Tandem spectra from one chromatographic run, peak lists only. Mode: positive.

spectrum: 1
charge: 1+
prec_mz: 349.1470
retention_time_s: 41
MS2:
"349.1440","999" "217.1035","100"
"317.1125","20" "331.0918","18"
"331.1266","15" "203.0510","6"
"303.0968","6"

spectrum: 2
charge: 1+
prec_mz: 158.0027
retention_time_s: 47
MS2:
"125.0018","999" "97.0070","183"
"106.9912","174" "158.0026","83"
"148.0177","57" "130.0074","37"
"143.0121","32"

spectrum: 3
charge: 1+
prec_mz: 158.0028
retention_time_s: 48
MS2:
"125.0019","999" "106.9913","203"
"97.0070","165" "158.0023","85"
"148.0176","51"

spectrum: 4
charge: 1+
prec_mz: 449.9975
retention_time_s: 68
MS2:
"265.0392","999" "221.0497","553"
"59.0599","211" "449.9972","193"
"264.0316","65" "220.0417","44"
"188.0692","42" "432.1392","41"
"193.0552","33"

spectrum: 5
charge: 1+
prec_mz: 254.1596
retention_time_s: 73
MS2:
"236.0900","999" "236.0550","618"
"236.1283","208" "194.1172","173"
"208.0603","164" "194.0804","131"
"163.0953","130" "236.1636","128"
"192.1017","127" "210.1021","126"

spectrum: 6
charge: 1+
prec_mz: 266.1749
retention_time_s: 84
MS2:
"266.1739","999" "248.0907","311"
"220.0954","33" "248.1234","20"
"204.1008","16" "230.0794","13"
"248.0578","11"

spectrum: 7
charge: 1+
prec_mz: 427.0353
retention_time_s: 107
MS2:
"427.0346","999" "269.1122","713"
"271.1280","265" "299.1227","109"
"409.1196","61" "285.1072","52"
"244.0795","46" "363.1161","42"
"300.1293","41" "257.0761","35"

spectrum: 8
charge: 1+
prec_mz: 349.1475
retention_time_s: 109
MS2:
"349.1440","999" "217.1039","138"
"331.1277","36" "331.0900","21"
"303.1321","12" "303.0937","10"
"305.1475","9" "321.1074","8"
"305.1107","6" "306.1330","6"

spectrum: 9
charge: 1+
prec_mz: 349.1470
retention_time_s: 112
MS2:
"349.1422","999" "331.1275","57"
"217.1039","48" "331.0896","25"
"303.1006","21" "303.1271","18"
"305.1118","13" "305.1486","11"
"306.1312","9" "321.1038","9"

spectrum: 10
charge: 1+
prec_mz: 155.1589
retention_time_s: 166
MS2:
"155.1584","999" "121.0975","725"
"92.0599","269" "91.0537","163"

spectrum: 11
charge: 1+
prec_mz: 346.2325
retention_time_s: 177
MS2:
"346.2341","999" "328.1240","433"
"300.1269","236" "328.0829","186"
"248.1656","177" "328.1590","173"
"329.1483","172" "336.7811","156"
"318.1356","138" "302.1760","130"

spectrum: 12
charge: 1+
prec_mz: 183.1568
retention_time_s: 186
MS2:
"165.1460","999" "183.1571","74"
"155.0850","30"

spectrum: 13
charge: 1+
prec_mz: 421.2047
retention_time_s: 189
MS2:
"421.1994","999" "261.1298","193"
"403.1453","51" "375.1512","30"
"289.1236","21" "357.1368","20"
"361.1386","18" "404.1329","15"
"385.1361","15" "258.1683","15"

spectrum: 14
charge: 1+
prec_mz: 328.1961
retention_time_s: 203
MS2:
"117.0540","999" "133.0854","210"
"89.0591","190" "161.0800","110"
"310.1266","100" "177.1117","69"
"311.1693","68" "103.0384","43"
"292.1166","38" "103.0746","36"

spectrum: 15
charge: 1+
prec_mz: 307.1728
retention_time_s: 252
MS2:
"185.1360","999" "307.1726","687"
"186.1394","76"

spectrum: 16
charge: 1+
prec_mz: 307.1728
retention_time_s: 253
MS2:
"185.1358","999" "307.1722","756"
"186.1391","81"

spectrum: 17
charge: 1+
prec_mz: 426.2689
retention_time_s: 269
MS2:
"426.2744","999" "187.0954","793"
"390.2250","513" "394.2008","221"
"363.1989","189" "275.1491","181"
"319.1763","84" "231.1224","82"
"302.1975","75"

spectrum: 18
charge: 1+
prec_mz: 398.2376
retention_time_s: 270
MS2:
"398.2330","999" "187.0957","531"
"140.1426","318" "241.0851","94"
"231.1211","80" "380.1586","56"
"275.1463","56" "236.1617","53"
"352.1516","50" "362.1943","48"

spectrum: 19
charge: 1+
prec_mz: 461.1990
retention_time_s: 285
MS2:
"461.1968","999" "319.1348","65"
"403.1917","20" "443.1845","11"
"275.1091","11" "320.1391","10"

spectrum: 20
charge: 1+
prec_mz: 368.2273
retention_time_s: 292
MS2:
"201.1117","999" "350.1587","580"
"305.1384","353" "332.1503","353"
"350.1949","286" "351.1432","266"
"304.1563","263" "333.1372","249"
"332.1854","221" "332.2219","186"

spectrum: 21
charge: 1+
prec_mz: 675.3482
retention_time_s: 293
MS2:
"675.3477","999" "176.1068","285"
"601.3474","231" "602.3510","145"
"177.1105","54" "234.1121","35"
"206.1173","32" "603.3546","30"

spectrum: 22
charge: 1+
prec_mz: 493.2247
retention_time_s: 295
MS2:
"493.2229","999" "492.2478","114"

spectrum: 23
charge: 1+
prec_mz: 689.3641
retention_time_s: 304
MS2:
"689.3611","999" "190.1217","248"
"248.1270","204" "615.3607","180"
"220.1322","94" "616.3646","68"
"191.1268","28" "307.1647","27"
"249.1299","21" "133.0851","10"

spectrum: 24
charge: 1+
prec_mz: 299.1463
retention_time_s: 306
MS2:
"299.1433","999" "253.1215","104"
"271.1296","86" "281.1533","84"
"253.1579","76" "281.1154","57"
"239.1424","53" "239.1081","51"
"225.1270","47" "271.1661","38"

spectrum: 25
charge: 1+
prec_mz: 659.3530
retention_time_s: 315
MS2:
"659.3513","999" "176.1064","289"
"585.3510","208" "586.3542","187"
"177.1102","53" "206.1168","38"
"234.1117","36" "187.0956","27"
"587.3597","16" "235.1160","13"

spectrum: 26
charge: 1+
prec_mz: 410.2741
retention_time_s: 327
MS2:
"215.1263","999" "347.2015","407"
"338.1839","310"

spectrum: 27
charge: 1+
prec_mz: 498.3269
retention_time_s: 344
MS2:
"215.1269","999" "303.1796","215"
"259.1531","213" "347.2055","81"
"133.0858","68" "435.2587","60"
"89.0593","42" "320.1844","34"
"391.2299","32"

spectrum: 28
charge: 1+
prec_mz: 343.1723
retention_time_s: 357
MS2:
"343.1718","999" "342.2414","12"

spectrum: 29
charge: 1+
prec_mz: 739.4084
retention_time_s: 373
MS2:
"739.4051","999" "739.5191","35"
"739.5681","33"

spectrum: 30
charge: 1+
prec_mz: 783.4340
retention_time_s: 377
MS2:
"783.4310","999" "783.6104","41"
"783.5522","36"

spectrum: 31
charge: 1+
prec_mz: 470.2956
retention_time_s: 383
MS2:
"215.1266","999" "114.0905","66"
"245.1369","55" "341.2423","54"
"201.1122","52" "434.2058","40"
"228.1601","39" "289.1637","37"

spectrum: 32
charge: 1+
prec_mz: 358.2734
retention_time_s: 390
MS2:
"358.2721","999" "340.1572","25"
"340.1936","15" "312.1613","13"
"312.1985","9" "330.1717","8"
"298.1504","7" "284.1725","6"
"312.1279","6" "280.1338","6"

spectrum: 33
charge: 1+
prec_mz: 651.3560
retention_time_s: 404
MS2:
"651.3575","999" "156.1019","101"
"189.1270","67" "175.1117","59"
"122.9510","47" "371.2278","45"
"294.0802","45" "123.9857","44"
"134.8798","44" "159.0796","44"

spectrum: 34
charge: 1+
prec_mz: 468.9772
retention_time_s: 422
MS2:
"468.9759","999" "174.0669","119"
"169.0125","54" "175.0745","48"
"186.0152","18" "342.0720","13"
"326.9495","11" "300.9708","11"
"324.0613","7" "176.0781","5"

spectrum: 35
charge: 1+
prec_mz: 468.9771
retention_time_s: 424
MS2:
"468.9761","999" "174.0669","110"
"169.0126","54" "175.0747","48"
"186.0152","16" "342.0717","12"
"326.9503","12" "300.9707","11"
"324.0619","6"

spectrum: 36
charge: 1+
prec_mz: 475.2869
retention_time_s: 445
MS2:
"475.2814","999" "457.2139","6"
"439.2041","5"

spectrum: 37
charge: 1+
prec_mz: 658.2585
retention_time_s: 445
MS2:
"140.1064","999" "658.2564","389"
"530.3453","165" "184.0727","90"
"640.4327","43" "222.1847","39"
"156.1012","36"

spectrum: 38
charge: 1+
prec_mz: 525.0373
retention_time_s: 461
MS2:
"525.0357","999" "229.1804","22"
"230.1833","19" "343.1703","18"
"187.0950","16" "216.0374","16"
"216.1303","15" "107.0850","14"
"133.0994","13" "215.1259","13"

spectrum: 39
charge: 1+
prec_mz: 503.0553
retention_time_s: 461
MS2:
"137.0950","999" "229.2299","835"
"259.1096","655" "172.8812","639"
"321.7989","628" "362.3331","625"
"397.2017","624" "376.2362","616"
"137.0593","604" "104.1062","596"

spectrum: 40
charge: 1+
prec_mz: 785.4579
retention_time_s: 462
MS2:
"785.4559","999" "725.4331","211"
"726.4380","174" "707.4149","68"
"768.4365","67" "767.4337","48"
"708.4142","47" "64.0400","24"
"66.0198","23" "116.0868","22"

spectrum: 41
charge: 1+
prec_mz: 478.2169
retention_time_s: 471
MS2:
"112.1114","999" "350.3036","435"
"478.2148","111" "238.2154","79"
"351.3069","63" "332.2931","47"
"113.1146","42"

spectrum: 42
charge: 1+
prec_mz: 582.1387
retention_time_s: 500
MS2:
"546.1606","999" "510.1836","411"
"184.0724","200" "582.1387","168"
"564.4234","132" "283.1085","98"
"474.2077","85" "546.4102","58"
"320.1810","41" "456.1716","40"

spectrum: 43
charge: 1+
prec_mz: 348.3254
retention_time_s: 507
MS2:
"348.3268","999" "136.1114","127"
"256.2624","39" "240.2671","35"
"91.0537","33" "211.2045","24"
"127.1110","14" "97.1004","14"
"312.3242","13" "111.1162","12"

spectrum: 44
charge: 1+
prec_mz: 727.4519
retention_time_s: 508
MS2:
"695.4223","999" "727.4546","337"
"677.4122","308" "696.4266","247"
"405.2708","90" "678.4143","89"
"659.3976","64" "387.2619","46"
"248.1994","39" "709.4240","35"

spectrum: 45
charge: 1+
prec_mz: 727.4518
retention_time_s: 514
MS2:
"695.4227","999" "727.4565","234"
"677.4122","217" "696.4269","211"
"512.3338","119" "513.3367","108"
"405.2725","80" "387.2627","41"
"659.4066","40" "678.4158","39"

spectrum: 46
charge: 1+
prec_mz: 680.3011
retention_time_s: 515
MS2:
"534.3760","999" "552.3865","561"
"680.2968","541" "156.1011","441"
"516.3652","381" "310.1996","335"
"282.2050","243" "478.3501","194"
"662.2838","181" "184.0723","128"

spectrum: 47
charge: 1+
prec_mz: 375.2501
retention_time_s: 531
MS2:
"357.1682","999" "375.2477","859"
"313.1788","84" "329.1738","73"
"339.1556","66" "311.1633","59"
"247.0955","51" "155.1425","48"
"271.1680","44" "357.2043","32"

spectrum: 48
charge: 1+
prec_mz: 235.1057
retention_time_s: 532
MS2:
"235.1053","999" "151.0384","538"
"111.0531","218" "152.0417","22"

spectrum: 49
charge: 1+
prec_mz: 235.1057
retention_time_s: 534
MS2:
"235.1053","999" "151.0385","460"
"111.0531","176" "152.0417","14"

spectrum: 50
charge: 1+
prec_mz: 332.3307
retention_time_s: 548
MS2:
"136.1115","999" "119.0849","445"
"240.2677","444" "91.0537","298"
"156.1740","207" "184.2053","140"
"212.2365","106" "186.2207","95"
"192.1505","50" "158.1896","50"

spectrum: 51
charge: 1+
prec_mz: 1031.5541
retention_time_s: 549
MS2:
"1031.5479","999" "1013.5432","534"
"789.4225","122" "995.5105","90"
"1014.5240","89" "244.8118","48"
"729.3477","44" "530.1790","43"
"958.6697","42" "154.8168","41"

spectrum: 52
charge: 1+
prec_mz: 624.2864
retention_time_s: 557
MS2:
"526.3093","999" "624.2802","322"
"508.2989","189" "606.2761","101"
"490.2881","63" "156.1011","52"
"434.2618","45" "588.2652","33"
"184.0724","32" "104.1065","31"

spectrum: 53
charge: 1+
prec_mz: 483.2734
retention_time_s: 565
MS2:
"483.2785","999" "455.2777","269"
"427.2103","186" "267.1375","72"
"465.2603","72" "409.1993","69"
"437.2666","61" "279.1216","55"
"399.2153","43" "261.1107","40"

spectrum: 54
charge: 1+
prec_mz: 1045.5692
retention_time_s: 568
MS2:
"1013.5400","999" "995.5264","162"
"1045.5764","143" "771.4111","106"
"678.5279","34" "95.9150","33"
"101.1293","31" "326.3510","31"
"376.9369","31" "338.8529","30"

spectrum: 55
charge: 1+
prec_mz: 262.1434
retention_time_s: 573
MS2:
"262.1430","999" "206.1248","16"
"242.0704","6" "205.1224","5"

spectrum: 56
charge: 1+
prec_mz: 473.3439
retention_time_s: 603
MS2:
"473.3422","999" "441.2619","7"

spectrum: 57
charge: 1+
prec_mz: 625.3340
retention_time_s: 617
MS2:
"333.1656","999" "625.3267","520"
"569.2719","192" "115.0860","152"
"315.1565","132" "70.0645","47"
"365.3132","42" "121.1002","38"
"135.0787","37" "206.8432","31"

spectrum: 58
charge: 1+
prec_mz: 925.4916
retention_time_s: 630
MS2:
"651.2955","999" "925.4869","667"
"489.2439","263" "405.1346","252"
"347.0930","229" "677.3121","208"
"515.2566","172" "763.4177","99"
"365.1012","92" "305.2083","86"

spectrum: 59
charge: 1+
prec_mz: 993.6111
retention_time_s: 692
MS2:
"993.6070","999" "535.3195","155"
"481.2731","126" "313.2354","103"
"681.3746","100" "735.4068","54"
"957.7291","40" "269.7080","39"
"201.1116","31" "133.9607","30"

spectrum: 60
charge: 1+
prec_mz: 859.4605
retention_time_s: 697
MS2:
"583.2493","999" "603.2176","398"
"270.9845","145" "631.3242","137"
"321.1783","117" "329.0265","86"
"584.2559","67" "555.2081","44"
"301.2091","43" "581.2289","38"

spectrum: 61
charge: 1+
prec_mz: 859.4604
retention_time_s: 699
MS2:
"583.2490","999" "603.2181","381"
"270.9845","151" "321.1780","118"
"631.3271","104" "329.0275","84"
"301.2098","49" "584.2447","36"
"288.9954","34" "555.2139","30"

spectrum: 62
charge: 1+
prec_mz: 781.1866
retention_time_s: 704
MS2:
"781.1847","999" "227.2011","123"
"721.4793","120" "469.2750","95"
"709.2555","51" "184.0741","51"
"232.1890","45" "675.4172","42"
"493.3646","39" "771.0239","39"

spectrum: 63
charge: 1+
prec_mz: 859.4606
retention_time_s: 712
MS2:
"583.2493","999" "859.4528","888"
"603.2181","513" "270.9839","179"
"321.1796","149" "329.0266","117"
"301.2109","84" "555.2150","67"
"121.0147","32" "316.2494","32"

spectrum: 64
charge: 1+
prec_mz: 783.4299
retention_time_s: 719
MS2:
"555.2188","999" "783.4258","513"
"556.2219","233" "270.9848","96"
"273.1792","89" "329.0263","44"

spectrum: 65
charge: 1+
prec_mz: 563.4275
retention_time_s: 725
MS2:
"563.4261","999" "311.1455","130"
"312.1492","22"

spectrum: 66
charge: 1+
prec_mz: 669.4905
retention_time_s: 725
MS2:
"669.4892","999" "283.2626","234"
"311.2933","224" "312.2970","224"
"284.2655","172" "511.6610","28"
"629.7836","26" "436.7657","26"
"231.0121","25" "125.0830","25"

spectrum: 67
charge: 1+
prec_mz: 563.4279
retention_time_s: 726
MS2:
"563.4257","999" "311.1451","129"
"312.1487","16"

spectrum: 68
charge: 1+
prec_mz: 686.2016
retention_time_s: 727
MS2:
"355.0683","999" "359.0270","827"
"299.0602","773" "361.0260","639"
"223.0629","561" "91.0569","482"
"360.0273","389" "225.0418","379"
"239.0949","371" "167.0546","311"

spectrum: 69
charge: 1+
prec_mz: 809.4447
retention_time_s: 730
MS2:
"555.2180","999" "809.4399","913"
"581.2338","574" "270.9846","151"
"329.0251","79" "299.1951","73"
"273.1781","62" "556.2164","49"
"230.9921","40" "288.9966","31"

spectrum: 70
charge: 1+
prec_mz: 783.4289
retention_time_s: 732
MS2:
"555.2188","999" "783.4266","484"
"556.2220","278" "270.9850","104"
"273.1791","95" "557.2194","68"
"329.0265","53"

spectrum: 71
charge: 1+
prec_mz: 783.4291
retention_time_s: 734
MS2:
"555.2184","999" "783.4261","473"
"556.2217","263" "270.9849","107"
"273.1790","98" "557.2197","57"
"329.0265","49"

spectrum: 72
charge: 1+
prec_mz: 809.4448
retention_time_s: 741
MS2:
"555.2183","999" "809.4412","717"
"581.2337","646" "556.2211","214"
"270.9846","187" "582.2361","132"
"299.1947","104" "329.0263","102"
"273.1790","77" "288.9938","31"

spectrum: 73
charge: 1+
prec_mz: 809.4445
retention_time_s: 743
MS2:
"555.2182","999" "809.4411","759"
"581.2335","675" "556.2215","219"
"270.9847","210" "582.2370","155"
"299.1944","96" "329.0262","96"
"273.1784","92" "288.9945","40"

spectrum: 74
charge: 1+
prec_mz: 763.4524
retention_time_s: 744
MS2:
"537.4368","999" "535.4305","943"
"325.2333","570" "536.4348","444"
"326.2361","223" "327.2393","185"
"285.2417","115" "249.0036","89"
"230.9937","70" "307.2249","70"

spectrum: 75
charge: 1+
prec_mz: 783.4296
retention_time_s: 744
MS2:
"555.2187","999" "783.4260","468"
"556.2220","245" "270.9849","101"
"273.1792","81" "329.0259","52"
"557.2206","31"

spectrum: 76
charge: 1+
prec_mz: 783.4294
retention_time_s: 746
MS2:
"555.2188","999" "783.4266","483"
"556.2220","228" "270.9851","103"
"273.1793","98" "329.0265","43"

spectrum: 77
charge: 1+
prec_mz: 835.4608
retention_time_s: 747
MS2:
"835.4557","999" "555.2178","602"
"583.2495","399" "581.2335","289"
"607.2482","233" "579.2170","212"
"270.9847","172" "329.0246","91"
"297.1796","60" "325.2091","52"

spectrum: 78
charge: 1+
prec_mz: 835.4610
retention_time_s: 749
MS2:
"835.4559","999" "583.2492","551"
"555.2180","396" "579.2180","275"
"581.2327","209" "270.9845","178"
"607.2503","154" "297.1779","85"
"329.0267","77" "325.2066","44"

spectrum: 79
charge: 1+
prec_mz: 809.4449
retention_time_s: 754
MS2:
"555.2183","999" "809.4406","988"
"581.2333","611" "270.9836","142"
"299.1942","82" "329.0260","65"
"273.1797","54" "337.2686","35"
"288.9952","32"

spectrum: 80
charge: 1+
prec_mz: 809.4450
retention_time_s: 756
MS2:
"555.2188","999" "809.4420","900"
"581.2341","695" "270.9853","156"
"299.1938","84" "329.0254","79"
"273.1795","54" "288.9962","47"
"583.2404","41"

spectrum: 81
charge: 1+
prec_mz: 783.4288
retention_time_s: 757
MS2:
"555.2186","999" "783.4259","475"
"556.2220","217" "270.9852","108"
"273.1787","87" "329.0262","54"

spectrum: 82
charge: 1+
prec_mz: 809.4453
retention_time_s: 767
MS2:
"555.2186","999" "809.4414","909"
"581.2341","787" "270.9849","196"
"556.2221","155" "273.1790","118"
"299.1948","107" "582.2380","102"
"329.0257","85" "288.9953","48"

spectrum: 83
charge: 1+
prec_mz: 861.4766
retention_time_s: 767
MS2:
"583.2496","999" "861.4708","647"
"605.2335","396" "270.9849","160"
"329.0261","94" "323.1929","92"
"301.2097","63" "288.9948","40"

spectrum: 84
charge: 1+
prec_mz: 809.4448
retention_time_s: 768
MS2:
"809.4415","999" "555.2183","982"
"581.2336","846" "270.9850","204"
"273.1795","108" "556.2221","107"
"299.1942","103" "582.2374","91"
"329.0267","83" "288.9933","43"

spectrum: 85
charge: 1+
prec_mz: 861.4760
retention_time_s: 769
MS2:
"583.2496","999" "861.4712","699"
"605.2342","470" "270.9848","165"
"323.1943","107" "329.0259","103"
"301.2112","71" "288.9949","42"
"584.2485","31"

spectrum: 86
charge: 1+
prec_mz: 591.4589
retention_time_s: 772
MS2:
"591.4573","999" "311.1455","134"
"312.1494","16" "365.1744","11"

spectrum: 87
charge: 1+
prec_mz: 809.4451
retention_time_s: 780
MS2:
"809.4415","999" "555.2189","948"
"581.2338","743" "270.9847","161"
"299.1945","128" "273.1794","92"
"329.0259","84" "583.4210","51"
"288.9921","38" "556.2146","36"

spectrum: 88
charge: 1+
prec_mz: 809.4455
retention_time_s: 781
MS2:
"555.2190","999" "809.4427","939"
"581.2348","759" "270.9860","166"
"299.1952","120" "273.1790","101"
"329.0281","91" "288.9964","55"
"98.9238","33"

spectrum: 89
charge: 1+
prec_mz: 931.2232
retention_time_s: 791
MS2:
"931.2228","999" "837.6602","77"
"544.0023","74" "505.4739","69"
"448.0223","69" "851.4053","68"
"240.9444","67" "769.2167","64"
"609.6538","63" "272.2059","62"

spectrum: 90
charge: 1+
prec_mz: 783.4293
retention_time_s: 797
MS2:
"555.2184","999" "783.4256","530"
"270.9845","107" "273.1794","88"
"329.0255","57"

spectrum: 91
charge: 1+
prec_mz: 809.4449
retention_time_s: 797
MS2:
"555.2187","999" "581.2336","739"
"270.9853","201" "329.0246","114"
"273.1785","100" "299.1931","61"
"155.0684","50" "216.7608","49"
"496.7602","39" "524.9675","38"

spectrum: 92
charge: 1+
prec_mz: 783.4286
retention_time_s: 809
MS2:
"555.2181","999" "783.4255","561"
"270.9843","101" "273.1780","74"
"329.0251","47" "557.4073","34"

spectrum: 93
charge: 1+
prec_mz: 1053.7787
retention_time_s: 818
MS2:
"1053.7734","999" "488.8266","46"
"110.8569","40" "95.0292","37"
"648.4081","37" "250.8663","35"
"84.1015","35" "582.8094","34"
"109.8906","32" "469.1111","32"

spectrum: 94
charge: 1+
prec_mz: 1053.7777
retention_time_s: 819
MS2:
"1053.7729","999" "120.8950","40"
"818.3347","40" "288.9847","39"
"96.0233","39" "97.8885","36"
"84.9797","35" "317.8652","34"
"354.4387","34" "211.7590","33"

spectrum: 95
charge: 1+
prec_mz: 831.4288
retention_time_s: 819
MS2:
"555.2173","999" "831.4256","782"
"603.2184","551" "270.9840","124"
"329.0278","101" "321.1805","91"
"273.1806","70" "178.9219","44"
"637.4209","42" "197.8378","33"

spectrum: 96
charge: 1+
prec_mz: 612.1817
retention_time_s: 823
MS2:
"357.0664","999" "355.0685","588"
"239.0941","584" "299.0605","397"
"356.0692","390" "91.0568","386"
"301.0579","355" "167.0547","303"
"241.0909","262" "420.9920","212"

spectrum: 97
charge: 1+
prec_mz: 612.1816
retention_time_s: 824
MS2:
"357.0662","999" "355.0683","589"
"239.0939","511" "91.0568","391"
"356.0688","381" "299.0604","381"
"301.0579","307" "167.0548","266"
"241.0908","233" "375.0767","198"

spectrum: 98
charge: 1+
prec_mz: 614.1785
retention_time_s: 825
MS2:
"356.2212","999" "374.2316","980"
"280.2235","974" "398.2321","609"
"339.1946","491" "516.4760","488"
"596.4307","334" "357.0650","317"
"133.0853","277" "262.2122","254"

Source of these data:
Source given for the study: environmental samples
MS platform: LTQ Orbitrap Elite
Material: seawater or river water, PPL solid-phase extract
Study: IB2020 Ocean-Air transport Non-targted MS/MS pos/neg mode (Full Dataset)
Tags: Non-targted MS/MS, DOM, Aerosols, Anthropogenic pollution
